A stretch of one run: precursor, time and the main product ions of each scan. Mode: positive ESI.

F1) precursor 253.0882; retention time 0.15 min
dominant (over 60%): m/z 116.9680, 195.0366
major (25 to 60%): m/z 59.0628
minor (5 to 25%): m/z 134.9784, 253.0893

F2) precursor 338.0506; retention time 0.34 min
dominant (over 60%): m/z 177.0356, 179.0320
minor (5 to 25%): m/z 71.0351, 88.0605, 232.0326, 285.0361
trace (up to 5%): m/z 230.0373, 283.0355

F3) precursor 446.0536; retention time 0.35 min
dominant (over 60%): m/z 177.0430, 179.0403
major (25 to 60%): m/z 285.0477, 287.0427, 338.0504, 340.0474
minor (5 to 25%): m/z 88.0653, 181.0376, 230.0443, 232.0446, 234.0400, 283.0504, 336.0557, 342.0418, 393.0505, 446.0542
trace (up to 5%): m/z 71.0388

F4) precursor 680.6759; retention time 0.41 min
dominant (over 60%): m/z 292.8786, 582.7228, 582.8994
major (25 to 60%): m/z 112.8965, 136.9397, 218.9438, 234.9137, 294.8769, 308.8500, 310.8463, 316.9197, 320.9262, 332.9014, 484.7560, 500.6892, 570.8317, 580.9015, 663.4453
minor (5 to 25%): m/z 114.8931, 138.9383, 236.9178, 260.7643, 268.8319, 270.8271, 288.8012, 300.9434, 318.9198, 336.6906, 414.8994, 426.7656, 444.9166, 472.8551, 498.9024, 524.7435, 606.7465, 680.6705

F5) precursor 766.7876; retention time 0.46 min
dominant (over 60%): m/z 570.8345, 766.7927
major (25 to 60%): m/z 292.8727, 390.8492
minor (5 to 25%): m/z 112.8943, 136.9415, 218.9460, 234.9143, 308.8528, 316.9286, 332.8922, 398.9325, 414.8926, 472.8395, 472.8706, 488.8242, 488.8436, 504.8660, 518.8559, 570.8619, 586.7955, 594.7740, 594.8905, 668.7983, 668.8278, 668.8583, 668.8784, 669.0353, 706.8323, 722.9689
trace (up to 5%): m/z 218.9559, 296.8728, 430.9177, 496.9095, 586.8176, 586.8737

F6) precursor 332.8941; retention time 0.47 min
dominant (over 60%): m/z 136.9404, 234.9174
minor (5 to 25%): m/z 332.8918

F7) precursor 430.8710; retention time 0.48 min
dominant (over 60%): m/z 136.9413, 234.9172, 332.8953, 370.9980
minor (5 to 25%): m/z 272.9484, 325.0146, 369.0009, 370.0087, 394.9655, 430.8737
trace (up to 5%): m/z 333.0556, 333.1535

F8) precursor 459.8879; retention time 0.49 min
dominant (over 60%): m/z 459.8908
major (25 to 60%): m/z 421.9372
minor (5 to 25%): m/z 279.9605, 361.9539, 377.9307, 423.9289
trace (up to 5%): m/z 136.9447, 165.9672, 180.9699, 266.1513, 278.9419, 278.9725, 295.9395, 362.0963, 377.9562, 392.8736, 421.9030, 421.9187

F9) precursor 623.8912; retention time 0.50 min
dominant (over 60%): m/z 623.8961
major (25 to 60%): m/z 425.1332, 426.1420, 443.9013, 459.8935
minor (5 to 25%): m/z 176.8791, 459.8739, 503.9242, 525.9375, 563.9196

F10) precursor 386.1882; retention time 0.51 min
dominant (over 60%): m/z 386.1834
major (25 to 60%): m/z 325.9605
minor (5 to 25%): m/z 281.9751, 295.9846, 305.2464, 333.2373, 339.9731, 341.9744, 351.2263
trace (up to 5%): m/z 59.0634, 98.9215, 123.1130, 131.0849, 136.9422, 160.9026, 161.1337, 165.1272, 220.9311, 223.1846, 230.0361, 252.9800, 265.9979, 277.0766, 281.9680, 288.0447, 297.9284, 297.9674, 301.9479, 303.9216, 323.1944, 325.0155, 348.0231, 351.2505, 368.9917, 369.0025, 369.1268

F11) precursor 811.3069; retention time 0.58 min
dominant (over 60%): m/z 425.1358
minor (5 to 25%): m/z 414.2170, 434.3127, 435.3178, 436.3167, 811.2958

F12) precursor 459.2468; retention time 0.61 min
dominant (over 60%): m/z 459.2505
major (25 to 60%): m/z 278.9575, 376.9289
minor (5 to 25%): m/z 59.0636, 294.9200, 294.9374, 360.9604
trace (up to 5%): m/z 136.9407, 173.1278, 181.1251, 256.9590, 396.9829, 399.0558, 399.1320, 422.9413

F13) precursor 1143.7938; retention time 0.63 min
dominant (over 60%): m/z 393.2852, 768.5345
major (25 to 60%): m/z 376.2587, 751.5081
minor (5 to 25%): m/z 1143.7810

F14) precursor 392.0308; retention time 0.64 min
dominant (over 60%): m/z 332.0512
minor (5 to 25%): m/z 85.0322, 149.0218, 181.0667, 182.0623, 208.0484, 225.0603, 226.0565, 269.0370, 270.0475, 270.0656, 287.0433, 288.0533, 288.0654, 331.0504, 375.2262, 375.2547, 376.2579, 376.2880
trace (up to 5%): m/z 163.0566, 375.2734

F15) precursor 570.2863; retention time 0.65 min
dominant (over 60%): m/z 195.0364, 570.2865
minor (5 to 25%): m/z 116.9680

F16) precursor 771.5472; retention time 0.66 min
dominant (over 60%): m/z 377.2611, 378.2665
major (25 to 60%): m/z 376.2627, 379.2690, 394.2877, 395.2906, 771.5421
minor (5 to 25%): m/z 393.2863, 396.2879, 754.5143
trace (up to 5%): m/z 396.3077

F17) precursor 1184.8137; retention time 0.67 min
dominant (over 60%): m/z 434.3130
major (25 to 60%): m/z 809.5623
minor (5 to 25%): m/z 1184.8193

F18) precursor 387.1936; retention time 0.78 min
dominant (over 60%): m/z 331.1312, 387.1922
major (25 to 60%): m/z 175.0157, 370.1873
minor (5 to 25%): m/z 231.0783, 275.0663, 313.1194, 314.1220

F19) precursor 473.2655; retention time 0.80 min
dominant (over 60%): m/z 473.2646
minor (5 to 25%): m/z 59.0628, 412.9655
trace (up to 5%): m/z 116.9692, 195.0362, 279.0949, 353.0094, 374.2491, 376.2648, 390.9727, 413.0352, 438.3290, 455.3492, 456.3270

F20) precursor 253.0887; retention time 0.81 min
dominant (over 60%): m/z 116.9686, 195.0361
major (25 to 60%): m/z 59.0630
minor (5 to 25%): m/z 88.9398, 134.9794, 183.1026, 253.0914
trace (up to 5%): m/z 114.9537, 141.0553

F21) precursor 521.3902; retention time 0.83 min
dominant (over 60%): m/z 521.3834
major (25 to 60%): m/z 195.0343, 461.1879, 461.2455
minor (5 to 25%): m/z 59.0627, 195.0484, 263.1258, 353.2445, 400.9729, 519.6157

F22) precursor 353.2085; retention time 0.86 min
dominant (over 60%): m/z 353.2074
minor (5 to 25%): m/z 232.9834
trace (up to 5%): m/z 80.9610, 112.8953, 146.8789, 148.8894, 182.8769, 195.0299, 250.9962, 263.0341, 265.0442, 291.0197, 292.9943, 293.0175, 311.0123, 335.2668

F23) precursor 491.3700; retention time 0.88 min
dominant (over 60%): m/z 392.2506
major (25 to 60%): m/z 195.0348, 308.1963
minor (5 to 25%): m/z 100.1113, 297.1513, 327.2361, 368.9794, 374.2204, 374.2413, 379.1638, 386.9948, 392.2812, 431.1664, 431.2309, 455.3495, 473.3375
trace (up to 5%): m/z 237.0853, 374.2557, 474.3573

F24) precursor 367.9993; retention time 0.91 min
dominant (over 60%): m/z 368.0036
minor (5 to 25%): m/z 83.0916, 263.9899, 278.0083, 324.0163, 333.2857
trace (up to 5%): m/z 164.9630, 236.0328, 281.1107, 307.9758, 323.9986, 333.1672

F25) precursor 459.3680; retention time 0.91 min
dominant (over 60%): m/z 281.2504, 338.9717, 339.2290, 387.1899, 388.3289, 406.3288, 441.3562, 442.3011, 442.3528
major (25 to 60%): m/z 281.2361, 331.0505, 378.3446, 406.3445, 441.3251
minor (5 to 25%): m/z 135.1179, 272.9819, 372.9887, 399.3066, 424.3356, 442.3405

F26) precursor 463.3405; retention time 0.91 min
dominant (over 60%): m/z 463.3372
major (25 to 60%): m/z 59.0628, 376.2576, 427.3153
minor (5 to 25%): m/z 88.0719, 329.2395, 342.0052, 342.0258, 381.1182, 381.3047, 409.3083, 445.3188, 445.3516, 445.3784
trace (up to 5%): m/z 105.0790, 221.1561, 293.1923, 346.0211, 399.3080, 399.3334, 403.2632, 446.1174

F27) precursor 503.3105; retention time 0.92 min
dominant (over 60%): m/z 281.2492, 468.3673, 486.3899
major (25 to 60%): m/z 195.0397, 246.2296, 279.2280, 282.2509, 300.2704, 318.2689, 422.3653, 432.3432, 450.3484, 450.3678, 468.3765
minor (5 to 25%): m/z 81.0721, 112.1193, 123.1144, 165.0283, 263.2417, 300.2594, 444.0243, 468.3917

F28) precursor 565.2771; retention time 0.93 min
dominant (over 60%): m/z 371.0569, 565.2802
minor (5 to 25%): m/z 59.0629, 195.0360, 329.0088, 353.0343, 509.2176
trace (up to 5%): m/z 116.9642, 310.9947, 444.0421, 451.1589, 505.0124, 505.3359, 509.1932

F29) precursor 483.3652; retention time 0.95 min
dominant (over 60%): m/z 430.3391, 448.3506
major (25 to 60%): m/z 412.3245, 466.3502
minor (5 to 25%): m/z 172.1136, 280.2462, 316.2325, 318.2531, 321.2492, 384.3304, 402.3352, 402.3584, 412.3460, 420.3690, 448.3301, 466.3789
trace (up to 5%): m/z 99.0835

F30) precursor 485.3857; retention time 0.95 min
dominant (over 60%): m/z 414.3444, 432.3528, 450.3697, 468.3763
major (25 to 60%): m/z 404.3599, 431.3663, 432.3747, 467.3636
minor (5 to 25%): m/z 218.1268, 281.2426, 281.2596, 305.2306, 318.2525, 388.3597, 404.3449, 404.3765, 413.3411, 422.3622, 432.3122, 449.3693, 467.3951, 485.3785
trace (up to 5%): m/z 69.0758, 121.1014, 133.1026, 291.1343, 352.2576, 361.3507, 389.3644, 390.3314, 390.3509, 396.3100

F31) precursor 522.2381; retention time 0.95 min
dominant (over 60%): m/z 449.1497
major (25 to 60%): m/z 393.0847
minor (5 to 25%): m/z 260.9929, 337.0262, 505.2082, 522.2437

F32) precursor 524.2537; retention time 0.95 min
dominant (over 60%): m/z 451.1629
minor (5 to 25%): m/z 331.1333, 377.0875, 387.1948, 395.0985, 489.3591, 507.2391, 507.3658, 524.2578

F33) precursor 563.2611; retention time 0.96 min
dominant (over 60%): m/z 563.2673
minor (5 to 25%): m/z 59.0629, 445.2025, 503.2598, 503.3073, 521.3177
trace (up to 5%): m/z 59.0781, 195.0304, 195.0362, 327.2518, 369.2772, 447.2357, 527.3254

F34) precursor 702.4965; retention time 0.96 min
dominant (over 60%): m/z 195.0345, 685.4688
major (25 to 60%): m/z 59.0530, 87.0433, 685.4990
minor (5 to 25%): m/z 115.0802, 117.0874, 133.0879, 195.0276, 261.1638, 685.4552

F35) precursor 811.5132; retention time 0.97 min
dominant (over 60%): m/z 811.5156
major (25 to 60%): m/z 617.1794
minor (5 to 25%): m/z 616.1751

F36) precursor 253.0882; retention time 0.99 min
dominant (over 60%): m/z 116.9681, 195.0355
major (25 to 60%): m/z 59.0625
minor (5 to 25%): m/z 134.9781, 253.0894

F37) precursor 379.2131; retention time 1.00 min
dominant (over 60%): m/z 214.9524
major (25 to 60%): m/z 149.0240, 258.9496
minor (5 to 25%): m/z 196.9399, 217.0155, 279.0938, 279.1168, 280.0886, 280.1001, 321.1795

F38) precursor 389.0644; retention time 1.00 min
dominant (over 60%): m/z 195.0359
major (25 to 60%): m/z 116.9674
minor (5 to 25%): m/z 328.9947, 371.0549, 389.0654

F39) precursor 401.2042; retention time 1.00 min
dominant (over 60%): m/z 401.2030
major (25 to 60%): m/z 59.0643
minor (5 to 25%): m/z 240.1374, 240.2380, 296.9430, 312.1804, 341.0988, 383.3022
trace (up to 5%): m/z 289.0705, 346.0221, 356.1753, 383.9762

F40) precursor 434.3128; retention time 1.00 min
dominant (over 60%): m/z 59.0622, 347.1488, 376.2595, 399.2957, 417.2952
major (25 to 60%): m/z 269.0793, 287.0943, 325.1462, 357.2882, 371.2786, 381.3149, 417.2082
minor (5 to 25%): m/z 91.0549, 120.0864, 223.0725, 381.2914

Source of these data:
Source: Homo sapiens
Study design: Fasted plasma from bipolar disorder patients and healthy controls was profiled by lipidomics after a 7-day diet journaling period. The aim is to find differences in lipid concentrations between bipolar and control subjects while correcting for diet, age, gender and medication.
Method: positive mode QTOF
Material: fasted plasma
Clinical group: healthy control
Project: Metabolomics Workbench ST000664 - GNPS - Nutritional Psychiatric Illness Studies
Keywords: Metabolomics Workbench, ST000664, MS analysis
